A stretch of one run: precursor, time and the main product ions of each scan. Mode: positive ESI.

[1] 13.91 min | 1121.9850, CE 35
990.064 <1000>
890.186 <486>
878.170 <169>
991.355 <137>
666.388 <117>
879.247 <101>
778.030 <73>
645.950 <60>
753.099 <60>
766.029 <59>
858.019 <59>
970.056 <55>
555.278 <55>
891.164 <45>
778.986 <44>
676.071 <40>
790.038 <36>
432.185 <36>
791.153 <27>
746.320 <21>
679.228 <21>
767.581 <19>

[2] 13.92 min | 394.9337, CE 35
379.832 <1000>
376.992 <929>
376.185 <777>
339.137 <569>
354.187 <545>
349.333 <515>
296.258 <500>
255.038 <429>
367.058 <411>
297.272 <342>
380.860 <306>
328.302 <283>
359.438 <275>
362.999 <261>
371.286 <227>
365.956 <215>
145.096 <194>
173.218 <159>
365.057 <149>
377.694 <140>
179.004 <135>
266.267 <129>

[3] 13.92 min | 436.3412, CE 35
391.894 <1000>
418.971 <236>
391.097 <192>
423.497 <126>
419.665 <76>
405.118 <67>
393.821 <57>
148.949 <40>
392.709 <40>
395.916 <37>
396.831 <29>
407.198 <19>
383.903 <19>
337.164 <15>
416.918 <15>
357.862 <14>
355.652 <13>
349.728 <11>

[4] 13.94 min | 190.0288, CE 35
158.017 <1000>
172.066 <103>
149.001 <76>
148.175 <12>
190.025 <12>

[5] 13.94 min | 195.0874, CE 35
137.977 <1000>
176.932 <642>
163.016 <148>
88.962 <129>
133.048 <105>
151.012 <94>
153.952 <46>
110.009 <37>
149.080 <37>
179.064 <28>
181.049 <15>
135.152 <14>
167.055 <14>
124.003 <12>

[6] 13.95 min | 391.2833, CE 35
149.022 <1000>
150.145 <518>
350.981 <454>
347.309 <261>
279.868 <259>
166.919 <251>
302.984 <142>
168.061 <122>
359.330 <114>
372.745 <112>
375.301 <112>
333.079 <103>
374.004 <80>
384.212 <78>
329.165 <70>
376.976 <59>
345.815 <57>
286.353 <52>
246.894 <33>
291.162 <30>
260.947 <27>
352.867 <23>

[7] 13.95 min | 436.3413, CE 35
392.204 <1000>
391.228 <954>
418.758 <119>
361.009 <77>
357.991 <69>
428.872 <47>
396.313 <46>
330.308 <40>
404.932 <39>
415.406 <37>
419.905 <34>
205.146 <31>
286.988 <28>
279.831 <27>
373.157 <26>
409.375 <26>
393.823 <25>
155.110 <24>
383.115 <22>
302.037 <20>
162.927 <19>
410.237 <15>

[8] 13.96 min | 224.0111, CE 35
182.893 <1000>
205.992 <999>
207.137 <449>
208.157 <377>
192.106 <217>
177.959 <123>
153.089 <100>
177.171 <97>
200.993 <72>
180.184 <69>
210.062 <62>
196.118 <46>
204.086 <45>
152.108 <40>
153.973 <36>
209.060 <32>
221.807 <31>
165.149 <30>
180.989 <25>
151.191 <21>
148.918 <15>
162.983 <14>

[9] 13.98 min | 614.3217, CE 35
596.390 <1000>
598.999 <569>
567.925 <319>
592.970 <315>
569.389 <266>
467.716 <250>
521.159 <246>
288.279 <217>
595.051 <196>
565.774 <149>
558.656 <140>
600.195 <130>
298.761 <112>
572.972 <96>
551.852 <72>
585.956 <62>

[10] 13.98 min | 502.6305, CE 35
430.011 <1000>
459.408 <973>
457.710 <854>
483.787 <787>
415.217 <610>
487.382 <546>
358.157 <488>
455.467 <470>
485.591 <392>
460.724 <364>
471.050 <222>
275.216 <204>
322.344 <171>

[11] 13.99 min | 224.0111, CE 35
182.940 <1000>
206.035 <701>
207.088 <476>
208.124 <370>
153.108 <224>
152.065 <138>
191.875 <115>
179.163 <115>
177.958 <112>
165.003 <78>
201.098 <66>
196.014 <60>
162.835 <54>
195.083 <51>
217.829 <48>
203.863 <48>
180.065 <46>
220.914 <39>
134.903 <25>
124.100 <24>
221.860 <23>
176.788 <23>

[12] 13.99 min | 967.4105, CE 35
965.275 <1000>
948.722 <597>
793.879 <368>
919.805 <350>
921.522 <223>
930.369 <177>
950.105 <133>
882.695 <124>
923.616 <123>
939.612 <87>

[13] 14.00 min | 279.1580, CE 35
204.954 <1000>
167.005 <325>
148.983 <280>
261.116 <186>
237.880 <181>
233.080 <116>
204.249 <97>
251.939 <89>
235.008 <66>
201.191 <66>
223.107 <38>
262.868 <33>
246.834 <29>
163.213 <28>
203.031 <26>
253.189 <21>
262.049 <20>
251.052 <17>
248.901 <15>
193.205 <14>
135.128 <13>
161.145 <11>

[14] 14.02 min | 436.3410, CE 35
390.985 <1000>
417.764 <47>
395.009 <33>
149.127 <22>
421.869 <17>
331.985 <14>
279.071 <12>
359.956 <12>

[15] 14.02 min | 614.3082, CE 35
567.847 <1000>
597.359 <665>
596.086 <604>
585.891 <531>
577.943 <462>
525.647 <401>
570.074 <333>
571.655 <299>
550.358 <248>
572.567 <219>
509.607 <207>
570.820 <151>
592.844 <114>

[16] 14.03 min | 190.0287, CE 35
158.009 <1000>
149.038 <112>
171.991 <85>

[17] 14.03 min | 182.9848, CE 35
141.843 <1000>
164.956 <14>
159.901 <12>
139.020 <11>

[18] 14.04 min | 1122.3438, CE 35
990.097 <1000>
890.010 <307>
991.148 <260>
879.145 <153>
890.942 <151>
778.128 <135>
878.175 <107>
779.585 <70>
790.138 <65>
504.371 <57>
758.062 <54>
534.976 <42>
857.889 <37>
554.134 <34>
970.354 <34>
1101.677 <32>
766.905 <24>
971.265 <24>
645.078 <21>
870.566 <21>
667.074 <18>
678.100 <14>

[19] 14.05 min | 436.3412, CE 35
391.039 <1000>
390.409 <119>
417.913 <55>
394.876 <33>
260.222 <24>
421.928 <21>
148.918 <17>
400.360 <15>
414.960 <14>
400.967 <14>
395.961 <14>
333.264 <13>
419.326 <13>

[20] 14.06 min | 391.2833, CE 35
149.028 <1000>
150.109 <389>
280.130 <231>
351.110 <164>
166.998 <161>
374.448 <91>
279.090 <76>
336.856 <68>
346.013 <63>
323.034 <55>
360.222 <53>
354.967 <53>
373.684 <51>
366.121 <44>
199.906 <37>
375.245 <32>
363.141 <28>
302.803 <28>
379.886 <28>
236.277 <23>
317.124 <23>
234.214 <19>

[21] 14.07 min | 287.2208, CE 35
269.231 <1000>
245.821 <680>
224.886 <442>
223.040 <352>
240.991 <286>
254.847 <233>
199.047 <213>
231.023 <209>
248.928 <188>
187.194 <182>
211.004 <177>
244.786 <148>
254.204 <135>
229.284 <128>
173.980 <127>
227.290 <115>
259.162 <110>
260.011 <98>
162.930 <97>
160.887 <90>
270.090 <89>
217.202 <80>

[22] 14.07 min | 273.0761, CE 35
255.018 <1000>
241.039 <537>
231.960 <276>
261.051 <108>
133.086 <63>
215.142 <57>
229.024 <56>
217.191 <50>
257.122 <47>
231.162 <47>
210.950 <45>
229.913 <44>
204.056 <43>
150.884 <40>
157.004 <31>
245.024 <30>
161.154 <28>
189.105 <28>
135.107 <25>
172.925 <24>
226.779 <20>
86.983 <19>

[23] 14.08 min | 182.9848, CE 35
141.872 <1000>
165.078 <21>
159.889 <14>
105.025 <13>
139.022 <12>

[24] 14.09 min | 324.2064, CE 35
268.174 <1000>
212.080 <32>

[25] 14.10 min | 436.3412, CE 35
391.080 <1000>
390.385 <66>
394.878 <37>
419.134 <36>
148.960 <24>
418.145 <21>
331.822 <19>
278.909 <19>
260.177 <17>
403.905 <12>
175.144 <11>
167.059 <10>
405.134 <10>

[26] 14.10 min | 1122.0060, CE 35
990.192 <1000>
890.063 <615>
878.029 <219>
991.066 <102>
778.033 <93>
766.254 <76>
891.050 <75>
790.149 <68>
779.076 <58>
658.078 <56>
678.140 <41>
879.225 <38>
856.389 <34>
991.710 <31>
859.047 <30>
970.009 <26>
766.902 <24>
646.116 <23>
858.233 <21>
666.543 <20>
668.120 <17>
679.342 <16>

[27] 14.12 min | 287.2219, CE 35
269.293 <1000>
246.107 <622>
259.259 <388>
161.102 <384>
251.006 <338>
222.986 <333>
224.929 <280>
173.173 <257>
254.990 <233>
270.125 <161>
241.109 <125>
244.003 <113>
174.873 <112>
231.113 <99>
273.091 <98>
201.200 <95>
270.933 <91>
133.061 <84>
246.869 <77>
190.009 <76>
198.997 <76>
121.110 <70>

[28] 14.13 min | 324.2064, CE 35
268.183 <1000>
212.122 <28>

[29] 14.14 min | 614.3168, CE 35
595.597 <1000>
522.140 <415>
572.640 <413>
571.682 <396>
596.660 <332>
501.904 <260>
557.875 <252>
202.994 <245>
604.959 <223>
562.779 <211>
492.378 <193>
583.622 <125>
573.726 <85>
558.862 <66>
584.754 <55>
597.409 <55>

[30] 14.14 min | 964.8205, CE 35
951.520 <1000>
929.821 <891>
929.200 <875>
917.770 <651>
902.498 <357>

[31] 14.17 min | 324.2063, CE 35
268.156 <1000>
212.096 <38>

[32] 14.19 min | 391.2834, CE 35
149.035 <1000>
280.079 <415>
149.945 <289>
373.691 <258>
374.652 <245>
167.122 <230>
260.266 <165>
302.816 <152>
364.007 <148>
279.092 <114>
168.033 <112>
304.234 <98>
260.900 <89>
190.893 <83>
369.790 <61>
251.143 <57>
316.995 <53>
360.237 <53>
352.257 <53>
267.017 <52>
314.901 <52>
357.262 <46>

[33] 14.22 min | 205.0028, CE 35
173.016 <1000>
186.912 <905>
163.981 <775>
163.054 <288>
158.931 <285>
177.204 <259>
149.086 <180>
160.967 <164>
181.848 <103>
147.129 <71>
121.001 <70>
174.953 <56>
107.059 <54>
73.044 <53>
130.134 <50>
162.066 <50>
133.058 <45>
88.982 <42>
134.899 <34>
95.100 <25>
123.146 <25>
179.077 <19>

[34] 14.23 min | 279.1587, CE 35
204.862 <1000>
166.965 <307>
148.989 <280>
237.803 <248>
260.952 <242>
243.215 <60>
95.060 <53>
203.117 <51>
257.831 <49>
201.131 <37>
251.106 <36>
246.848 <34>
252.023 <31>
269.908 <30>
223.267 <24>
220.988 <23>
255.984 <19>
235.236 <17>
236.294 <16>
218.930 <14>
161.173 <13>
239.892 <12>

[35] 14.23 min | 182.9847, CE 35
141.876 <1000>
164.913 <24>
139.016 <18>

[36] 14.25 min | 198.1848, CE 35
82.963 <1000>
97.053 <828>
81.067 <615>
121.064 <610>
94.967 <594>
107.043 <566>
69.035 <542>
111.015 <478>
114.026 <446>
100.062 <443>
93.087 <392>
86.009 <351>
180.166 <322>
78.935 <260>
125.089 <228>
85.034 <216>
67.004 <202>
135.134 <188>
157.064 <165>
71.058 <117>
110.069 <90>
156.112 <85>

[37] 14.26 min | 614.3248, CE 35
570.936 <1000>
596.950 <771>
572.647 <484>
579.838 <477>
590.933 <397>
554.802 <365>
197.231 <319>
593.318 <300>
595.784 <257>
583.730 <220>
478.098 <175>
587.538 <173>
540.970 <104>

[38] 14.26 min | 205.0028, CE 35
172.968 <1000>
163.993 <842>
187.049 <534>
158.989 <311>
163.083 <204>
181.192 <170>
160.937 <151>
181.986 <124>
189.845 <102>
149.023 <85>
147.162 <70>
177.011 <66>
86.947 <44>
132.835 <44>
174.850 <30>
157.184 <25>
188.072 <24>
189.151 <12>
89.117 <11>
112.141 <10>

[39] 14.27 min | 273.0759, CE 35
254.986 <1000>
240.753 <449>
231.974 <295>
245.261 <157>
256.126 <87>
229.974 <80>
213.274 <73>
252.799 <67>
258.901 <66>
227.040 <47>
211.065 <42>
203.023 <40>
183.015 <34>
257.882 <34>
217.235 <34>
170.171 <32>
168.932 <30>
105.103 <29>
249.246 <25>
237.097 <23>
198.972 <23>
175.073 <20>

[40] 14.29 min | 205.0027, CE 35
172.923 <1000>
187.020 <876>
163.996 <664>
149.066 <386>
163.048 <315>
181.889 <164>
159.129 <145>
177.167 <141>
147.048 <132>
160.995 <125>
87.097 <79>
109.037 <79>
174.946 <72>
189.821 <67>
178.991 <39>
121.003 <35>
180.996 <30>
118.073 <26>
167.170 <25>
189.115 <24>
117.028 <24>
69.079 <24>

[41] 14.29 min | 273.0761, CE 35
254.957 <1000>
240.910 <403>
231.885 <386>
229.003 <90>
198.969 <83>
187.019 <76>
245.142 <74>
255.751 <71>
258.237 <63>
150.143 <49>
249.880 <37>
135.023 <35>
92.981 <31>
205.226 <24>
148.013 <23>
201.134 <23>
259.085 <21>
83.010 <20>
228.272 <15>
217.205 <13>
248.916 <12>
174.128 <12>

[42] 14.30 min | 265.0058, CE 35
246.998 <1000>
209.046 <275>
224.180 <259>
242.112 <227>
220.964 <224>
222.130 <151>
229.105 <136>
237.070 <135>
235.151 <119>
97.065 <118>
190.961 <101>
147.152 <94>
219.280 <89>
157.143 <82>
139.180 <75>
248.119 <70>
220.141 <69>
107.148 <66>
250.217 <60>
166.970 <58>
135.011 <44>
131.001 <39>

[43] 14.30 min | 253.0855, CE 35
151.070 <1000>
225.168 <708>
235.119 <698>
197.120 <607>
177.005 <566>
212.066 <333>
195.179 <265>
221.025 <184>
236.760 <166>
174.920 <127>
217.153 <125>
207.141 <123>
133.000 <119>
168.996 <117>
152.957 <76>
168.095 <76>
94.983 <60>
120.966 <54>
206.124 <53>
146.952 <53>
223.029 <48>
114.950 <48>

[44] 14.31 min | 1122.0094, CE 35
990.089 <1000>
890.157 <340>
778.178 <280>
878.045 <178>
991.156 <141>
789.973 <105>
778.904 <86>
766.258 <72>
879.315 <49>
858.075 <46>
678.000 <43>
1009.233 <42>
880.131 <39>
1086.584 <39>
666.191 <37>
758.251 <34>
654.036 <31>
666.933 <31>
555.188 <30>
755.516 <27>
675.213 <27>
891.306 <26>

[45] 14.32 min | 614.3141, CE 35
595.743 <1000>
593.119 <517>
597.064 <365>
570.970 <349>
491.496 <325>
598.557 <294>
458.951 <254>
577.964 <252>
518.200 <234>
604.495 <223>
443.952 <220>
583.946 <213>
551.820 <189>
572.757 <167>
569.021 <159>
582.772 <138>
475.020 <126>
578.797 <112>
587.693 <105>
386.672 <92>
575.782 <78>

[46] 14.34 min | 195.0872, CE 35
137.994 <1000>
176.930 <800>
162.978 <203>
133.022 <125>
88.919 <118>
150.999 <82>
179.060 <43>
181.075 <36>
153.961 <31>
109.958 <22>
139.066 <15>
167.116 <15>
152.996 <12>
135.028 <12>

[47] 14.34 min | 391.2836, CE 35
149.037 <1000>
150.007 <532>
167.022 <284>
350.892 <243>
168.004 <217>
280.162 <150>
374.088 <120>
279.220 <109>
374.878 <105>
261.895 <102>
322.779 <91>
373.228 <87>
351.745 <72>
328.802 <52>
210.005 <50>
377.015 <50>
347.302 <48>
302.893 <44>
360.746 <34>
276.183 <25>
288.259 <24>
353.887 <24>

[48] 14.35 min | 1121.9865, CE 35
990.104 <1000>
878.167 <324>
890.180 <289>
991.203 <128>
970.144 <93>
879.127 <87>
779.144 <84>
778.077 <79>
790.217 <64>
666.123 <63>
667.070 <49>
678.178 <48>
554.250 <44>
342.017 <42>
543.785 <32>
836.145 <30>
908.538 <29>
1102.130 <22>
1116.778 <21>
421.968 <20>
891.174 <19>
858.156 <17>

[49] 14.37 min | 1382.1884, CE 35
1335.709 <1000>

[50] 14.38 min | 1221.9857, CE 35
1090.152 <1000>
978.197 <439>
990.181 <402>
890.157 <124>
877.998 <110>
765.993 <73>
879.002 <68>
866.154 <63>
777.881 <59>
979.477 <58>
541.149 <35>
778.684 <29>
999.031 <25>
1090.988 <24>
555.284 <22>
634.242 <20>
654.129 <20>
858.432 <18>
572.970 <17>
1069.810 <17>
766.961 <14>
756.414 <13>

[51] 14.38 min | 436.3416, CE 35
392.169 <1000>
391.087 <280>
427.796 <119>
395.991 <86>
418.915 <81>
149.017 <71>
271.154 <43>
277.213 <43>
419.896 <32>
421.020 <30>
410.214 <26>
397.462 <26>
149.933 <25>
395.093 <24>
409.282 <22>
404.944 <22>
299.266 <21>
348.053 <20>
401.309 <20>
333.189 <17>
361.925 <15>
297.155 <11>

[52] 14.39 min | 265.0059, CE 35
247.123 <1000>
249.028 <259>
191.006 <200>
224.038 <186>
221.067 <116>
135.135 <112>
232.731 <102>
222.936 <94>
219.226 <81>
197.190 <80>
204.037 <70>
153.183 <70>
130.016 <60>
179.200 <56>
139.040 <55>
173.136 <54>
111.099 <49>
207.263 <47>
205.212 <42>
137.161 <40>
237.120 <35>
217.181 <32>

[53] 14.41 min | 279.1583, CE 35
204.846 <1000>
149.042 <438>
166.998 <272>
261.035 <181>
238.049 <119>
246.904 <62>
234.822 <48>
251.977 <41>
233.239 <32>
150.854 <24>
263.083 <20>
155.197 <19>
250.867 <18>
261.913 <18>
190.179 <14>
223.078 <12>

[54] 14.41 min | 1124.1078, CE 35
991.577 <1000>
1044.571 <449>
1087.840 <395>
646.208 <231>

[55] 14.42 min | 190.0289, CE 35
157.985 <1000>
149.015 <279>
172.046 <89>
167.055 <63>
161.928 <33>
144.134 <12>
175.142 <11>

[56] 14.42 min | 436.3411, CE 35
392.080 <1000>
391.263 <325>
418.947 <176>
419.959 <86>
396.070 <73>
405.175 <70>
150.030 <50>
417.104 <48>
398.823 <44>
409.188 <39>
378.994 <39>
350.835 <25>
283.073 <25>
325.019 <24>
269.064 <24>
148.925 <21>
305.683 <21>
397.276 <18>
308.791 <18>
242.741 <17>
414.974 <15>
341.135 <12>

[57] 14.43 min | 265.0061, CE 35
247.138 <1000>
219.188 <374>
237.258 <324>
208.990 <319>
97.126 <299>
249.209 <298>
223.279 <244>
121.118 <233>
224.200 <201>
205.121 <193>
94.953 <190>
180.983 <146>
111.026 <144>
122.851 <134>
131.063 <117>
250.141 <110>
235.010 <109>
191.156 <107>
236.269 <103>
197.004 <99>
139.096 <96>
147.146 <81>

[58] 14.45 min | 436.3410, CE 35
391.205 <1000>
418.097 <70>
394.882 <53>
415.324 <29>
403.952 <28>
417.402 <28>
419.125 <27>
148.888 <23>
167.069 <15>
378.295 <12>
420.724 <11>

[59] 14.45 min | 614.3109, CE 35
596.144 <1000>
596.842 <881>
595.452 <840>
573.762 <688>
590.683 <682>
570.822 <620>
550.644 <603>
525.152 <415>
586.772 <397>
524.081 <343>
597.549 <330>
265.986 <320>
463.064 <309>
573.044 <303>
558.527 <280>
577.969 <280>
584.379 <186>

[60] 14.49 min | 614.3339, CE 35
570.755 <1000>
576.096 <361>
203.058 <309>
517.938 <255>
568.126 <242>
312.373 <210>
506.574 <198>
380.469 <181>
450.871 <148>
492.320 <137>
572.089 <134>
469.810 <122>
594.196 <96>
598.714 <90>

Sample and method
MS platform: LTQ-FT (Thermo Fisher Scientific)
Sample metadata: blank or medium control
Data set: LC-MS analysis of parsley
